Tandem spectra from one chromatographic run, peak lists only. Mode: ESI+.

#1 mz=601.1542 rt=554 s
123.1144 8%; 178.9841 8%; 228.1192 100%; 229.1241 13%; 263.0916 10%
281.2432 8%; 281.2652 10%; 289.0875 9%; 400.2281 8%; 581.0146 9%

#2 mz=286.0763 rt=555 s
80.9487 15%; 139.9903 9%; 221.0078 6%; 226.2260 5%; 228.0871 5%
228.1179 100%; 228.1562 6%; 229.1161 25%; 284.3324 7%; 286.0750 6%

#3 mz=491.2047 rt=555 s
149.1149 10%; 198.8561 11%; 228.1177 100%; 240.0776 11%; 286.0732 65%
288.0597 21%; 430.1385 10%; 489.3036 12%; 489.3491 11%; 489.4055 10%

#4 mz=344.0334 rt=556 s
140.0689 11%; 226.0879 10%; 228.1236 100%; 229.1189 19%; 278.0507 12%
279.9047 14%; 283.2360 14%

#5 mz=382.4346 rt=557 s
159.0874 55%; 177.0112 70%; 229.0484 17%; 321.1769 30%; 338.3278 41%
346.1068 58%; 363.3162 100%

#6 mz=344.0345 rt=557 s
140.0723 18%; 189.8269 5%; 226.2087 10%; 228.1187 100%; 251.8748 8%
261.1090 15%; 286.1073 17%; 342.2597 6%; 342.3929 8%

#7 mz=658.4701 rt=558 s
101.0959 75%; 115.1109 58%; 117.0912 47%; 173.1517 100%; 214.1552 37%
228.1247 51%; 231.1944 39%; 272.1961 36%; 301.2182 41%; 427.3094 35%

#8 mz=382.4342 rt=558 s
177.0067 10%; 212.1469 10%; 213.1117 12%; 240.2311 11%; 248.0802 7%
262.0606 9%; 336.2020 8%; 343.0279 6%; 380.4182 7%; 382.4355 100%

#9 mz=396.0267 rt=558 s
228.1206 100%; 229.1183 27%; 270.9015 6%; 320.0130 9%; 351.2109 12%
393.1560 10%; 394.4364 38%

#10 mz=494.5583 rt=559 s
228.1213 10%; 229.1198 8%; 241.2782 4%; 242.2779 4%; 271.3083 4%
286.0784 4%; 288.0796 11%; 410.7904 4%; 489.8177 6%; 494.5652 100%

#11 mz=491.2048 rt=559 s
93.0702 12%; 170.9634 8%; 228.1195 100%; 239.7969 7%; 249.1507 6%
283.9708 6%; 286.0766 41%; 286.1653 6%; 288.0759 18%; 368.9245 7%

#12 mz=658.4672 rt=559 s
81.0335 22%; 115.1110 61%; 117.0915 35%; 173.1510 41%; 214.1559 24%
228.1218 100%; 231.2011 38%; 429.2887 24%; 433.2481 27%; 487.3271 37%

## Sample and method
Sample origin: Homo sapiens
Acquired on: maXis
Preparation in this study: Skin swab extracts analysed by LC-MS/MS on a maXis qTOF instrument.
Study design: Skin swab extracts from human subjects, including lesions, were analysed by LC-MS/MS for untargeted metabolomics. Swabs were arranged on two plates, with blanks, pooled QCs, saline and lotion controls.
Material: skin swab extract
Data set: skin swabs
